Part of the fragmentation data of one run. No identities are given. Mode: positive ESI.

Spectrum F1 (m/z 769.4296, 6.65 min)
- SMALL [0-5%]: 163.119,165.060,179.069,229.132,351.216,631.324
- MEDIUM [5-30%]: 161.093,170.070,195.087,246.131,247.136,278.102,280.099,310.072,311.077,385.227,417.201
- LARGE [30-100%]: 769.420

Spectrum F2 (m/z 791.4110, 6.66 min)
- SMALL [0-5%]: 437.681
- MEDIUM [5-30%]: 135.003,159.119,176.055,190.118,231.101,242.153,246.133,250.148,257.150,341.217,342.238,403.268,415.148,512.729,745.426,772.247
- LARGE [30-100%]: 791.402

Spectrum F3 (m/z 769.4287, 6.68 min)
- SMALL [0-5%]: 135.119,165.059,195.107,244.180,280.095
- MEDIUM [5-30%]: 145.104,163.110,246.130,247.137,276.088,279.102,385.229,417.203,491.217,492.211,630.316
- LARGE [30-100%]: 278.104,769.421

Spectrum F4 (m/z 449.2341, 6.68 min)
- MEDIUM [5-30%]: 138.041,165.099,184.046,242.221,246.134,248.144,255.159,280.075,294.097,307.128,308.110,367.235,399.199,421.235,433.718,441.227
- LARGE [30-100%]: 280.116,449.227

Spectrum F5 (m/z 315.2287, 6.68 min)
- MEDIUM [5-30%]: 126.085,185.127,196.889,211.916,217.013,232.889,240.259,250.936,260.241,275.888,287.139,313.155,313.207
- LARGE [30-100%]: 315.225

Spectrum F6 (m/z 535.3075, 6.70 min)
- MEDIUM [5-30%]: 126.042,171.118,206.110,250.147,364.058,389.180,415.185,435.188,452.205,532.834,533.279,533.363,535.306
- LARGE [30-100%]: 248.146,249.148,433.197,434.199,451.207

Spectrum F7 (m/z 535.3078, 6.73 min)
- SMALL [0-5%]: 138.035,533.286,535.301
- MEDIUM [5-30%]: 249.148,250.146,434.199,451.210,452.208,533.317
- LARGE [30-100%]: 248.146,433.196

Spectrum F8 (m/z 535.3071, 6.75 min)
- SMALL [0-5%]: 138.036,166.065,250.146
- MEDIUM [5-30%]: 293.111,415.184,434.199,435.196,451.205,452.209,453.198,533.285
- LARGE [30-100%]: 248.146,249.147,433.199

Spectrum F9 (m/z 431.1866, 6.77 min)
- MEDIUM [5-30%]: 116.014,131.964,158.094,159.107,226.948,231.736,232.112,292.093,309.103,310.113,312.297,316.173,317.174,324.110,351.189,372.216,429.321
- LARGE [30-100%]: 431.180

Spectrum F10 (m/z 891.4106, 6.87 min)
- MEDIUM [5-30%]: 179.107,190.115,214.124,264.137,424.833,442.235,443.185,453.164,458.160,473.191,490.182,507.187,508.174,512.891,827.718,888.514,889.370
- LARGE [30-100%]: 891.401

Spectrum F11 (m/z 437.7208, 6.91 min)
- MEDIUM [5-30%]: 151.044,154.031,181.050,222.099,247.135,261.136,263.155,280.117,294.100,357.155,417.202,427.707,435.715
- LARGE [30-100%]: 426.207,426.710,427.208,435.212,436.212

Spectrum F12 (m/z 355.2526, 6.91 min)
- MEDIUM [5-30%]: 77.027,107.083,114.120,133.102,135.078,135.095,137.061,138.059,147.116,159.114,193.118,198.133,203.180,249.182,278.181,310.323,323.214
- LARGE [30-100%]: 277.180

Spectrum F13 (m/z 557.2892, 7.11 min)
- MEDIUM [5-30%]: 145.021,160.088,221.128,232.109,233.211,242.157,272.117,273.129,288.923,290.929,417.194,423.944,424.895,425.137,473.186,536.761,554.371
- LARGE [30-100%]: 557.282

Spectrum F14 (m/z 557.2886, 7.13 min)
- MEDIUM [5-30%]: 131.088,204.105,226.951,228.137,233.154,242.154,243.158,246.134,270.124,369.197,388.251,404.958,408.231,445.190,473.187,500.342,533.345
- LARGE [30-100%]: 557.283

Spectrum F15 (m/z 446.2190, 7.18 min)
- MEDIUM [5-30%]: 91.055,155.112,161.139,171.084,177.012,197.085,241.010,282.061,289.269,342.668,357.185,370.654,387.690,425.334,433.193,435.208,444.333
- LARGE [30-100%]: 446.216

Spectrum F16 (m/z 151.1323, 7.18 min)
- MEDIUM [5-30%]: 78.088,91.051,91.871,106.066,107.075,108.076,114.851,120.061,122.093,132.005,132.085,133.006,133.096,134.097,136.108,137.111
- LARGE [30-100%]: 135.104,151.129

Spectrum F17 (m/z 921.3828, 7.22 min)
- SMALL [0-5%]: 278.105,288.101,439.199,440.200,454.943,504.151,507.114,507.159,677.974,682.156,789.992,807.391,848.379,878.043,894.372
- MEDIUM [5-30%]: 505.162,506.160
- LARGE [30-100%]: 921.373

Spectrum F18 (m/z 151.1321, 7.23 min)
- MEDIUM [5-30%]: 104.053,117.064,120.079,121.086,125.057,130.965,132.001,136.107,136.127,148.107
- LARGE [30-100%]: 134.095,135.102,151.132

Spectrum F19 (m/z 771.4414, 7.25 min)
- MEDIUM [5-30%]: 119.080,156.802,191.053,195.059,229.145,245.118,310.074,311.075,337.250,417.203,496.163
- LARGE [30-100%]: 163.111,246.131,247.137,278.104,280.118,353.225,769.464

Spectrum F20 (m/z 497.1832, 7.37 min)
- SMALL [0-5%]: 125.033,165.062,192.085,195.105,204.081,206.098,218.099,226.952,232.113,278.106,279.109,359.080,417.202
- MEDIUM [5-30%]: 138.038,246.130,247.139,358.078
- LARGE [30-100%]: 497.179

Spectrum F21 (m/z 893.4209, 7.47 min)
- MEDIUM [5-30%]: 163.111,217.947,387.244,417.215,443.253,447.920,460.170,482.185,500.917,511.897,521.859,611.333,664.327,711.444,885.346,890.018,891.422
- LARGE [30-100%]: 893.416

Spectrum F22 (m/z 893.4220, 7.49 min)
- MEDIUM [5-30%]: 132.903,226.952,248.144,262.059,273.172,278.098,290.119,408.216,417.207,484.171,506.204,509.185,796.481,866.336,871.501,889.428,890.475
- LARGE [30-100%]: 893.419

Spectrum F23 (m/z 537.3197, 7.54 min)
- MEDIUM [5-30%]: 125.113,152.123,160.996,173.076,194.104,206.117,249.146,281.116,285.173,293.123,417.197,435.208,453.225,495.374,496.382,535.299,535.326
- LARGE [30-100%]: 248.146

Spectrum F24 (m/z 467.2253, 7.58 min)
- MEDIUM [5-30%]: 125.026,138.039,152.048,164.053,165.061,190.069,192.085,224.071,232.116,246.130,247.138,278.102,323.058,326.105,327.103,329.138,438.532
- LARGE [30-100%]: 467.221

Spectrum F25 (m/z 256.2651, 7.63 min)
- SMALL [0-5%]: 163.113
- MEDIUM [5-30%]: 105.069,116.108,180.139,183.912,216.001,217.991,239.151,240.041
- LARGE [30-100%]: 256.265

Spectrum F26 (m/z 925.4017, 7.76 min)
- SMALL [0-5%]: 250.146,441.201,808.385
- MEDIUM [5-30%]: 288.103,505.153,507.173,677.979,895.388
- LARGE [30-100%]: 922.010,923.013,923.391

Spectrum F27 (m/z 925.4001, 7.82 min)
- MEDIUM [5-30%]: 165.130,170.008,194.950,278.114,279.111,407.207,439.192,477.220,505.156,507.184,598.280,677.991,789.985,839.382,920.026
- LARGE [30-100%]: 922.011,923.012,923.390

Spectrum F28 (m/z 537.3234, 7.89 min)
- SMALL [0-5%]: 138.035,180.086,417.206,437.208
- MEDIUM [5-30%]: 248.187,249.148,250.145,373.230,435.211,436.214,537.317
- LARGE [30-100%]: 248.146

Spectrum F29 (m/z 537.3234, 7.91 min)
- MEDIUM [5-30%]: 249.149,250.144,435.214,436.216,537.319
- LARGE [30-100%]: 248.146

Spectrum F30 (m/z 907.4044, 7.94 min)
- MEDIUM [5-30%]: 362.924,439.192,453.165,456.177,457.188,458.193,459.206,471.176,472.167,473.189,474.200,490.189,521.158,904.490,904.568
- LARGE [30-100%]: 489.183,491.198,907.395

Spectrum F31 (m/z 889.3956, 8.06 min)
- SMALL [0-5%]: 210.161,313.141,407.208,425.210,443.205,473.170,474.168,505.154,506.168,539.289,773.382,862.398,863.382,863.396,887.406
- MEDIUM [5-30%]: 439.202,861.388
- LARGE [30-100%]: 889.386

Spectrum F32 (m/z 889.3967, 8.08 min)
- SMALL [0-5%]: 278.099,288.100,440.202,441.196,473.171,474.175,475.167,477.163,506.172,507.156,845.405,862.393,863.390,864.394
- MEDIUM [5-30%]: 439.200,505.159,861.392
- LARGE [30-100%]: 889.386

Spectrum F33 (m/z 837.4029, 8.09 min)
- MEDIUM [5-30%]: 151.061,165.057,244.111,246.133,247.137,248.108,249.111,249.147,262.073,263.155,279.103,280.081,385.227,419.187,560.187,698.283
- LARGE [30-100%]: 278.102,837.393

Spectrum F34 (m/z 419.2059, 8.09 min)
- MEDIUM [5-30%]: 132.082,138.035,176.060,206.103,246.134,248.145,249.121,263.156,278.103,280.083,280.116,281.128,313.109,351.155,417.214
- LARGE [30-100%]: 349.651,350.150,419.200

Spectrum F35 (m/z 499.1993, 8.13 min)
- MEDIUM [5-30%]: 108.001,136.024,138.039,151.046,165.062,167.076,192.082,204.082,216.163,226.954,232.113,246.130,247.135,279.110,280.891,310.085,358.076
- LARGE [30-100%]: 499.194

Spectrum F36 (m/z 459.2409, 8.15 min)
- LARGE [30-100%]: 135.081,168.003,196.029,210.112,214.753,226.977,246.127,257.069,263.128,303.085,326.331,359.670,400.699,400.858,438.267,441.192,457.282,457.348

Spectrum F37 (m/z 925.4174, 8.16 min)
- MEDIUM [5-30%]: 209.043,226.957,268.922,360.871,362.927,374.185,433.241,445.231,453.329,487.858,677.984,790.005,792.837,882.661,922.134,925.405
- LARGE [30-100%]: 922.011,923.012

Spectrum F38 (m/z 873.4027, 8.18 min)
- MEDIUM [5-30%]: 163.130,226.954,270.183,311.074,394.209,401.301,407.213,408.210,421.174,440.186,459.196,476.932,489.176,563.284
- LARGE [30-100%]: 439.184,457.193,458.196,873.391

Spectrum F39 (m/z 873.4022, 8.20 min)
- SMALL [0-5%]: 407.210,441.191,489.167
- MEDIUM [5-30%]: 421.171,439.186,440.191,458.200,459.194
- LARGE [30-100%]: 457.195,873.390

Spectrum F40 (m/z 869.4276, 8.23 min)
- MEDIUM [5-30%]: 160.075,197.140,219.117,226.955,247.143,268.084,270.131,280.123,407.215,421.177,458.200,469.250,489.165,865.389,866.373,869.416
- LARGE [30-100%]: 439.187,457.195

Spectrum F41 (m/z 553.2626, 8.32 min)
- MEDIUM [5-30%]: 182.150,247.133,287.153,307.187,333.672,371.189,415.188,417.331,469.219,481.257,507.945,509.143,509.417,550.683
- LARGE [30-100%]: 389.183,420.186,445.722,551.357

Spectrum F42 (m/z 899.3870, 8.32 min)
- MEDIUM [5-30%]: 138.039,163.110,195.104,196.110,247.133,248.145,276.080,278.105,279.107,310.091,311.093,385.234,417.202,449.192,450.184,554.257
- LARGE [30-100%]: 246.130,899.376

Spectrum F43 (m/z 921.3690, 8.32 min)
- MEDIUM [5-30%]: 157.127,192.007,274.079,301.186,366.225,407.226,425.180,439.202,440.209,471.183,472.184,477.171,504.156,505.161,506.153,789.981,918.426
- LARGE [30-100%]: 921.357

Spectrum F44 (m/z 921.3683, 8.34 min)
- MEDIUM [5-30%]: 226.954,246.093,394.208,439.200,440.206,454.162,471.172,472.181,473.172,504.152,505.158,506.158,507.166,537.129,789.987,810.404,893.367
- LARGE [30-100%]: 921.357

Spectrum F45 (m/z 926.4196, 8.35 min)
- MEDIUM [5-30%]: 275.089,288.926,440.204,441.212,471.166,474.193,505.159,506.161,507.183,508.184,897.419,922.083,924.003
- LARGE [30-100%]: 922.007,922.351,923.007,923.361,924.362

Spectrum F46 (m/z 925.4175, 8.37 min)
- MEDIUM [5-30%]: 214.121,226.957,440.191,441.222,442.220,471.188,473.173,475.173,504.154,507.178,677.965,789.990,921.353,922.359,923.017,923.354
- LARGE [30-100%]: 922.010,925.408

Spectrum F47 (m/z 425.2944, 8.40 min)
- LARGE [30-100%]: 125.070,131.083,138.037,140.022,154.035,220.932,232.121,248.142,249.136,262.116,278.103,288.929,327.853,355.219,357.666,369.194,371.212,417.205

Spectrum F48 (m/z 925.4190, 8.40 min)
- SMALL [0-5%]: 167.078,226.953,247.136,278.100,498.908,616.819,789.837,922.240,925.406
- MEDIUM [5-30%]: 144.011,258.107,358.098,383.208,437.189,790.001,873.766
- LARGE [30-100%]: 922.012,923.009

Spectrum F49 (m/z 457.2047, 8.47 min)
- LARGE [30-100%]: 138.034,152.057,164.052,165.065,167.078,178.072,182.096,191.068,206.097,215.139,246.130,247.139,278.124,280.132,399.216,447.729,449.178,451.193

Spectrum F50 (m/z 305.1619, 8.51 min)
- MEDIUM [5-30%]: 107.968,133.097,146.067,163.151,165.070,171.144,185.111,193.115,212.238,249.186,303.113,303.144,303.229
- LARGE [30-100%]: 305.159

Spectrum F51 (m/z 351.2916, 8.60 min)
- SMALL [0-5%]: 175.076,181.158,191.143,207.034,211.242,219.188,219.208,222.099,227.208,255.225,273.984,276.281,281.903,311.298,329.162
- MEDIUM [5-30%]: 333.275,349.185
- LARGE [30-100%]: 351.287

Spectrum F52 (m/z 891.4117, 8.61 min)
- SMALL [0-5%]: 226.951,246.129,248.144,278.104,417.208,441.217,473.178,474.176,508.170,509.184,509.255,577.030,864.421,865.407,889.377
- MEDIUM [5-30%]: 507.174,863.406
- LARGE [30-100%]: 891.402

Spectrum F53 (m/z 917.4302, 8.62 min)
- LARGE [30-100%]: 158.964,196.144,226.947,242.141,327.313,352.114,374.268,407.158,417.197,467.122,583.876,599.934,617.338,677.981,784.895,789.991,913.393,915.400

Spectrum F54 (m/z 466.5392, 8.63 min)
- MEDIUM [5-30%]: 167.001,171.055,172.119,189.019,195.072,239.177,242.286,270.320,294.189,297.169,322.213,341.239,355.085,378.857,398.837,406.981,464.193
- LARGE [30-100%]: 466.535

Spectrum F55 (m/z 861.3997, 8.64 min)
- MEDIUM [5-30%]: 135.003,160.077,251.119,310.068,315.001,374.262,381.243,441.163,470.293,475.154,477.155,477.195,501.155,509.251,684.806,730.360,859.536
- LARGE [30-100%]: 861.392

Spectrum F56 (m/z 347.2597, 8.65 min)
- LARGE [30-100%]: 129.984,212.168,257.114,260.122,310.200,313.835,332.213,345.165,345.246

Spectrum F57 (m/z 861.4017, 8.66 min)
- LARGE [30-100%]: 222.942,237.221,258.090,301.214,344.138,409.190,441.293,446.231,448.200,471.212,473.169,475.152,476.167,477.167,608.166,750.945,802.887,859.528

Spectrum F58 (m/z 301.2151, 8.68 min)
- MEDIUM [5-30%]: 91.051,115.070,123.099,137.089,166.084,222.224,228.861,239.242,240.240,243.086,259.258,278.263
- LARGE [30-100%]: 123.120,145.119,257.245,258.252,276.262,287.153

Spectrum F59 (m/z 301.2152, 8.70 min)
- MEDIUM [5-30%]: 103.075,109.104,123.115,124.124,137.129,168.173,201.184,215.193,219.211,239.241,240.242,259.247,267.088,283.211
- LARGE [30-100%]: 257.247,258.249,276.262,301.211

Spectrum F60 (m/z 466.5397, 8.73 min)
- LARGE [30-100%]: 155.066,162.991,165.052,189.085,242.277,272.156,323.071,333.204,354.182,382.145,394.655,399.230,427.194,427.696,428.201,452.770,463.296,464.142

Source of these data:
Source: Cyanobacteria
MS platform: maXis
Preparation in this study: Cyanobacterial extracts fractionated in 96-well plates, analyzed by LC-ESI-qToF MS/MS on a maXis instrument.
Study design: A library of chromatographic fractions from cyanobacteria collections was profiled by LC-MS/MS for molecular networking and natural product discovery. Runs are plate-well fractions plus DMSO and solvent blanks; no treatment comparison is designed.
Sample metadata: method: LC-ESI-qToF MS/MS, maXis
Data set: Cyanobacteria
MassIVE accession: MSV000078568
